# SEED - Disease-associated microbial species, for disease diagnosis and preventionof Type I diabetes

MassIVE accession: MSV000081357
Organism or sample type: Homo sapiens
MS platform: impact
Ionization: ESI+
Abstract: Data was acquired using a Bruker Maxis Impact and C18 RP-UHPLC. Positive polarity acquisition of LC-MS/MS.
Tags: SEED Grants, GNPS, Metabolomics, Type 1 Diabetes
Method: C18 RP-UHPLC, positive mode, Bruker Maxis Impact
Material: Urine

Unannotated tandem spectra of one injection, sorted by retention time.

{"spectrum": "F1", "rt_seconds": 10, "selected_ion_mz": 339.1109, "mzs": [105.0339, 163.0805, 181.0544, 197.0125, 215.0206, 233.9742, 258.9671, 270.9204, 290.8943, 295.9195, 308.9089, 309.9061, 313.9198, 314.9260, 337.1066, 339.1091], "intensities": [11, 4, 3, 3, 3, 4, 10, 3, 4, 3, 7, 4, 3, 3, 100, 5]}

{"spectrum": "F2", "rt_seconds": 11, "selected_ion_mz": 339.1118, "mzs": [105.0351, 163.0752, 197.0130, 198.9977, 215.0247, 217.0047, 233.9662, 252.9097, 258.9650, 259.9704, 260.9521, 270.9233, 290.9019, 299.9063, 308.9078, 314.9326, 337.1049, 339.1128], "intensities": [13, 8, 5, 6, 7, 4, 4, 4, 17, 4, 3, 7, 6, 5, 8, 6, 100, 5]}

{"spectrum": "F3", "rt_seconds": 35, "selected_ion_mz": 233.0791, "mzs": [84.0799, 84.9600, 95.0520, 105.0357, 109.0640, 119.0016, 124.9917, 133.0148, 141.0218, 143.0026, 147.0350, 159.0324, 160.9879, 161.0110, 165.0426, 179.0015, 189.0142, 189.0452, 191.0546, 197.0125, 198.9294, 201.0413, 205.0376, 207.0518, 215.0237, 215.0898, 216.9410, 231.0873], "intensities": [85, 79, 34, 56, 43, 41, 35, 31, 34, 35, 37, 57, 29, 57, 42, 46, 36, 36, 34, 50, 77, 50, 42, 35, 100, 62, 72, 43]}

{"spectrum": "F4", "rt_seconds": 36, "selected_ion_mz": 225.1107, "mzs": [105.0355, 114.0439, 121.0295, 121.0792, 122.0309, 129.0250, 133.0188, 134.0595, 134.9921, 137.0277, 149.1092, 156.9771, 163.0892, 163.1239, 164.1073, 165.0554, 166.0575, 174.9845, 179.0043, 184.9700, 189.0461, 191.1184, 197.0255, 205.0389, 206.1188, 209.1289, 215.0255, 225.1098], "intensities": [13, 7, 100, 7, 15, 11, 8, 12, 7, 7, 13, 8, 8, 29, 8, 85, 13, 43, 9, 25, 9, 18, 8, 8, 11, 8, 8, 8]}

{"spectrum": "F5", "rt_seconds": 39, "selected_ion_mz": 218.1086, "mzs": [77.0372, 95.0485, 105.0342, 110.9754, 112.9901, 115.0066, 120.0788, 125.0189, 131.0026, 133.0172, 149.0122, 151.0297, 154.0765, 167.0224, 169.0384, 174.0009, 175.0292, 179.0035, 183.0325, 189.0468, 191.0587, 197.0132, 198.9986, 203.0647, 207.0535, 215.0243, 216.0224, 218.1110], "intensities": [19, 16, 100, 16, 75, 35, 15, 13, 81, 38, 75, 42, 14, 16, 16, 14, 16, 47, 16, 15, 27, 88, 18, 16, 20, 81, 16, 47]}

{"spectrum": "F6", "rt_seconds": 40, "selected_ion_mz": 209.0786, "mzs": [84.9597, 95.0492, 105.0338, 109.0633, 115.0087, 120.0845, 122.0941, 131.0043, 133.0195, 136.0769, 138.9634, 146.0582, 147.0659, 147.0908, 148.0760, 149.0152, 149.0602, 151.0309, 156.9752, 158.9982, 164.1060, 174.9849, 175.0287, 175.9868, 184.9691, 189.0442, 197.0154, 205.0378], "intensities": [11, 16, 100, 6, 10, 5, 5, 6, 11, 6, 7, 5, 7, 6, 8, 6, 47, 7, 18, 7, 12, 44, 8, 10, 23, 6, 9, 9]}

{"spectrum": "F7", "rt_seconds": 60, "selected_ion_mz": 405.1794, "mzs": [84.9598, 159.0315, 163.0770, 181.0529, 199.0644, 200.0668, 217.0753, 218.0776, 227.0591, 233.0723, 235.0860, 236.0889, 245.0701, 246.0740, 261.0644, 263.0809, 264.0816, 341.1625], "intensities": [2, 3, 3, 9, 41, 3, 100, 10, 9, 3, 29, 4, 70, 8, 2, 36, 5, 4]}

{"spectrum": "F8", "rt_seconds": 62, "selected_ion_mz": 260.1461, "mzs": [105.0330, 118.0464, 125.0942, 127.0496, 133.0178, 141.0226, 143.1061, 144.0609, 145.0188, 151.0691, 153.0674, 159.0322, 162.0795, 171.0861, 173.0502, 177.0431, 180.0921, 181.0538, 191.0591, 193.0623, 199.0647, 203.0587, 215.0213, 216.9403, 217.0747, 234.9521, 235.0849, 252.9603], "intensities": [11, 29, 12, 12, 6, 6, 15, 10, 8, 6, 8, 7, 16, 100, 10, 7, 46, 15, 19, 7, 44, 7, 12, 9, 70, 43, 18, 18]}

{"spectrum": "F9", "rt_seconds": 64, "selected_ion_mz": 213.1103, "mzs": [77.0385, 84.9593, 95.0487, 105.0346, 106.0341, 123.0828, 127.0498, 133.9819, 137.0592, 139.0085, 140.9777, 141.0192, 142.9861, 145.0144, 147.0133, 147.0362, 149.0602, 149.1070, 150.0623, 169.0515, 171.0315, 173.0134, 181.0474, 184.9668, 185.0495, 197.0164, 199.0662, 203.0580], "intensities": [5, 33, 21, 100, 8, 5, 6, 13, 6, 8, 6, 5, 7, 7, 7, 9, 39, 7, 5, 5, 6, 8, 6, 8, 9, 7, 7, 9]}

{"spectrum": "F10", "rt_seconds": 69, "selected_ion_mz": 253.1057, "mzs": [105.0317, 123.0525, 139.0396, 145.0166, 156.9760, 163.0273, 174.9823, 179.0009, 181.0428, 185.0487, 197.0121, 198.9331, 199.0285, 201.0460, 203.0579, 211.0298, 215.0219, 215.0606, 216.9424, 217.9415, 221.0746, 229.0382, 234.9520, 235.9507, 236.9503, 245.0310, 247.0482, 253.1062], "intensities": [8, 4, 7, 6, 3, 7, 6, 3, 5, 7, 5, 8, 3, 3, 8, 4, 8, 4, 11, 4, 4, 4, 100, 5, 7, 3, 4, 3]}

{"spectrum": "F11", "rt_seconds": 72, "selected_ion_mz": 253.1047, "mzs": [105.0336, 137.0555, 139.0055, 139.0389, 145.0171, 163.0283, 167.0376, 174.9851, 179.0019, 181.0391, 185.0463, 195.0585, 197.0125, 198.9277, 201.0395, 203.0587, 211.0255, 215.0231, 215.0566, 216.9410, 227.0171, 229.0406, 231.0172, 234.9517, 235.9530, 236.9478, 247.0517, 253.1019], "intensities": [7, 4, 5, 9, 5, 5, 7, 14, 5, 7, 9, 4, 6, 9, 4, 13, 5, 5, 4, 15, 4, 11, 4, 100, 11, 5, 4, 5]}

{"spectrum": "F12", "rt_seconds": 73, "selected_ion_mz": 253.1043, "mzs": [105.0329, 116.9924, 123.0455, 139.0054, 139.0388, 149.0277, 163.0272, 165.0248, 174.9842, 179.0023, 181.0377, 184.9688, 185.0452, 197.0082, 198.9306, 201.0479, 203.0592, 209.0108, 211.0248, 213.0436, 215.0226, 216.9417, 227.0193, 229.0369, 234.9508, 235.9517, 236.9499, 247.0480], "intensities": [8, 4, 4, 4, 10, 4, 7, 6, 8, 4, 6, 4, 7, 8, 13, 4, 16, 7, 5, 6, 7, 18, 8, 8, 100, 13, 8, 5]}

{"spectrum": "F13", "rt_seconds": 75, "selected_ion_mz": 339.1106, "mzs": [105.0331, 123.0407, 139.0383, 163.0764, 181.0434, 181.0842, 183.0993, 184.1063, 197.0091, 199.0000, 203.0646, 215.0219, 227.0257, 227.0595, 229.0381, 231.0151, 233.9663, 245.0346, 247.0491, 258.9619, 276.9715, 291.0941, 291.7526, 294.9211, 303.0039, 308.9041, 337.1039, 337.1821], "intensities": [17, 4, 7, 11, 4, 19, 29, 4, 5, 7, 4, 11, 5, 4, 9, 4, 5, 5, 4, 18, 6, 4, 4, 4, 6, 5, 100, 4]}

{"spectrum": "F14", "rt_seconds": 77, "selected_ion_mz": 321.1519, "mzs": [139.0375, 163.0250, 179.0017, 183.0307, 185.0474, 197.0127, 201.0451, 203.0607, 215.0247, 230.9293, 231.0829, 255.0604, 267.0491, 303.1410, 304.1449, 319.1353, 321.1514], "intensities": [7, 4, 4, 3, 4, 3, 4, 5, 7, 3, 3, 3, 4, 100, 12, 6, 29]}

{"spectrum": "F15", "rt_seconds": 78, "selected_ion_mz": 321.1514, "mzs": [84.9599, 105.0326, 139.0395, 148.9846, 178.9976, 185.0528, 191.0206, 215.0241, 217.0739, 221.0751, 230.9270, 245.0713, 247.0871, 251.0860, 266.9535, 285.0675, 303.0852, 303.1411, 304.1473, 319.1353, 321.1523], "intensities": [4, 5, 5, 3, 3, 3, 3, 8, 4, 3, 4, 3, 4, 3, 4, 3, 4, 100, 6, 18, 33]}

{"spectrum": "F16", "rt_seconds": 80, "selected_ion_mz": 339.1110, "mzs": [105.0338, 139.0376, 139.1250, 163.0754, 183.0317, 183.0989, 198.9973, 215.0237, 219.0554, 227.0759, 233.0664, 242.0476, 243.0543, 243.0892, 245.0329, 245.0690, 247.0374, 247.0910, 257.0674, 258.9651, 276.9756, 277.0349, 291.0902, 295.9207, 305.0483, 308.9059, 321.0604, 337.1028], "intensities": [14, 7, 3, 11, 3, 14, 4, 8, 7, 4, 4, 3, 3, 3, 4, 3, 4, 3, 5, 10, 5, 5, 3, 5, 3, 4, 5, 100]}

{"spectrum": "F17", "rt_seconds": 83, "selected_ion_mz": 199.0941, "mzs": [95.0479, 95.0855, 105.0377, 106.9917, 109.0606, 120.9507, 123.0124, 124.9974, 138.9624, 140.9605, 141.0229, 151.0555, 152.9489, 155.9932, 156.9726, 158.9719, 163.0304, 169.0189, 174.9825, 175.0300, 175.9774, 176.9793, 183.0322, 187.0251, 191.0249, 192.9837, 194.9908, 197.0124], "intensities": [7, 13, 7, 6, 6, 7, 5, 6, 17, 8, 8, 6, 7, 6, 29, 21, 6, 7, 100, 6, 10, 56, 8, 6, 6, 7, 11, 10]}

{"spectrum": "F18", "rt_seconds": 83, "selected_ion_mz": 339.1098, "mzs": [98.9782, 105.0321, 110.9743, 139.0402, 163.0786, 174.9837, 181.0494, 181.0846, 183.0995, 199.0008, 201.0035, 213.0410, 215.0196, 223.0975, 229.0386, 233.0767, 258.9635, 261.0598, 267.0536, 279.0496, 295.9152, 303.0493, 337.1038, 337.1992], "intensities": [4, 11, 3, 8, 11, 6, 3, 6, 10, 3, 3, 3, 3, 5, 3, 3, 18, 4, 3, 4, 4, 6, 100, 3]}

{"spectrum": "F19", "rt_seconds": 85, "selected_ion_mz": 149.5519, "mzs": [77.0388, 91.0536, 95.0481, 97.0063, 105.0353, 116.9849, 134.0973, 139.0279, 143.0371], "intensities": [24, 6, 40, 6, 100, 5, 7, 6, 33]}

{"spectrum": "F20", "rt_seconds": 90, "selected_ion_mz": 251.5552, "mzs": [98.9753, 110.9752, 118.0456, 120.0766, 123.0444, 128.9870, 139.0386, 146.9960, 162.0533, 174.9878, 177.0432, 181.0188, 184.0045, 191.0017, 197.0135, 197.0513, 198.9307, 199.0255, 202.0127, 203.0230, 209.0117, 215.0231, 216.9398, 227.0229, 234.9502, 235.9506, 239.0598, 245.0353], "intensities": [12, 18, 6, 7, 12, 14, 61, 10, 11, 11, 6, 8, 11, 10, 12, 7, 13, 7, 7, 7, 11, 14, 14, 18, 100, 9, 9, 13]}

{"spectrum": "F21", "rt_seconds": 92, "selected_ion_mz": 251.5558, "mzs": [95.0494, 98.9761, 105.0311, 110.9754, 111.0421, 123.0433, 125.0007, 128.9871, 139.0382, 141.0553, 146.9981, 162.0560, 163.0260, 179.0035, 184.0058, 184.9689, 191.0005, 197.0133, 198.9296, 201.0091, 202.0123, 209.0149, 215.0225, 216.9410, 227.0210, 234.9512, 235.9532, 245.0313], "intensities": [7, 7, 6, 9, 6, 11, 7, 9, 50, 9, 14, 8, 7, 10, 8, 7, 8, 15, 12, 7, 7, 7, 14, 12, 22, 100, 8, 10]}

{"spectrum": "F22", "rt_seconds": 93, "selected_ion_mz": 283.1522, "mzs": [105.0349, 123.0421, 139.0397, 145.0172, 153.0234, 179.0014, 179.0396, 183.0319, 185.0472, 191.0228, 197.0134, 197.0495, 203.0378, 215.0590, 217.0731, 221.0472, 223.0952, 233.0700, 234.9523, 239.0598, 254.0308, 256.0464, 257.0688, 261.0632, 265.1405, 275.0789, 281.1358, 283.1510], "intensities": [13, 8, 20, 7, 7, 7, 10, 9, 7, 7, 11, 21, 9, 60, 11, 11, 49, 8, 8, 46, 10, 7, 42, 7, 25, 9, 11, 100]}

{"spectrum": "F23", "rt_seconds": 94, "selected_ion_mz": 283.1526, "mzs": [105.0338, 139.0399, 162.0566, 179.0034, 189.0448, 197.0135, 197.0481, 210.0437, 215.0231, 215.0594, 217.0743, 220.0291, 221.0493, 223.0947, 224.0977, 233.0662, 234.9564, 238.0390, 239.0601, 246.0056, 254.0322, 256.0531, 257.0698, 264.9969, 265.1399, 266.1437, 281.1356, 283.1521], "intensities": [8, 12, 10, 8, 11, 9, 19, 8, 13, 48, 14, 8, 13, 56, 8, 9, 8, 9, 53, 8, 8, 10, 45, 9, 31, 10, 8, 100]}

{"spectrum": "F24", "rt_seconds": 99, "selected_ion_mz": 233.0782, "mzs": [84.0806, 84.9575, 95.0476, 105.0344, 109.0640, 119.0065, 130.0676, 139.0353, 144.0803, 147.0256, 158.0955, 158.9276, 162.0511, 163.0264, 174.9834, 179.0031, 190.1256, 197.0121, 198.9307, 207.0530, 210.0434, 215.0203, 215.0615, 216.9428, 221.0428, 233.0795], "intensities": [21, 22, 25, 46, 25, 22, 27, 41, 34, 20, 32, 25, 25, 36, 20, 51, 20, 57, 100, 41, 23, 57, 36, 66, 21, 23]}

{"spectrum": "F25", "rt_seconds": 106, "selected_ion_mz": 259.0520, "mzs": [84.9604, 95.0481, 98.9868, 105.0350, 116.9836, 160.9962, 181.0158, 189.0455, 197.0101, 197.0467, 198.9298, 198.9962, 199.0271, 199.9348, 212.9169, 215.0214, 215.0596, 216.9390, 217.0378, 230.9306, 234.9513, 235.0492, 235.9492, 236.9454, 241.0391, 248.9424, 252.9580, 254.9586], "intensities": [17, 8, 10, 14, 12, 7, 11, 8, 12, 8, 17, 9, 21, 8, 9, 21, 18, 21, 38, 14, 100, 23, 20, 9, 11, 11, 31, 13]}

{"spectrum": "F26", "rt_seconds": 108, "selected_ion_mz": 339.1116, "mzs": [105.0342, 137.0595, 163.0757, 165.0938, 181.0483, 197.0125, 198.9939, 217.0377, 235.0486, 235.0875, 252.9152, 258.9634, 267.0547, 277.0320, 290.9005, 295.0466, 303.0452, 305.0253, 308.9047, 323.0443, 337.0475, 337.1046, 339.1082], "intensities": [6, 3, 18, 4, 3, 5, 5, 11, 6, 4, 4, 13, 4, 5, 4, 4, 5, 6, 4, 5, 3, 100, 6]}

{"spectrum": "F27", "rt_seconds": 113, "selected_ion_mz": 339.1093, "mzs": [105.0318, 151.0473, 153.0549, 160.0883, 163.0737, 169.0548, 181.0472, 198.9971, 201.0084, 217.0051, 217.0409, 233.9651, 235.0484, 258.9579, 259.0489, 261.0309, 263.0222, 277.0307, 281.0320, 295.0511, 308.9124, 323.0439, 337.1055, 339.1140], "intensities": [15, 4, 4, 3, 8, 3, 5, 4, 3, 3, 7, 3, 7, 4, 3, 4, 4, 5, 3, 3, 4, 5, 100, 5]}

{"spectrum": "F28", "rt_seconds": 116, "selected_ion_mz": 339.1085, "mzs": [105.0327, 153.0550, 161.0498, 163.0742, 169.0534, 185.0817, 197.0134, 198.9949, 199.0231, 199.0597, 215.0231, 217.0373, 235.0484, 243.0194, 251.0817, 252.9083, 258.9615, 261.0342, 276.9771, 277.0284, 295.9187, 305.0297, 308.9068, 337.1040], "intensities": [9, 3, 3, 4, 3, 5, 3, 3, 6, 5, 7, 12, 10, 3, 3, 3, 10, 4, 3, 3, 5, 3, 4, 100]}

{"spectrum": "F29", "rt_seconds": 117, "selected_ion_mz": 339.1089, "mzs": [84.9618, 98.9736, 105.0327, 163.0748, 183.0603, 185.0815, 197.0146, 198.9980, 213.0802, 215.0270, 217.0078, 217.0388, 219.0539, 235.0502, 243.0118, 258.9625, 271.0853, 276.9691, 281.0230, 303.0496, 305.0263, 308.9107, 337.1053], "intensities": [3, 4, 7, 9, 4, 4, 3, 3, 3, 3, 6, 10, 3, 6, 4, 7, 3, 3, 5, 3, 4, 4, 100]}

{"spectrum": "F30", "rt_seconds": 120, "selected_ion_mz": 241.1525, "mzs": [84.9598, 95.0584, 105.0333, 127.0049, 135.0820, 137.0277, 151.0345, 163.0751, 171.0351, 173.0496, 177.1021, 177.1382, 178.1432, 179.0638, 181.0163, 181.0495, 191.0598, 197.0124, 199.0297, 203.0635, 205.1358, 215.0196, 215.0591, 217.0370, 217.0727, 223.1452, 233.0709, 235.0502], "intensities": [10, 5, 23, 7, 6, 7, 6, 6, 5, 10, 10, 100, 11, 5, 11, 7, 9, 9, 20, 9, 8, 9, 6, 31, 7, 13, 7, 19]}
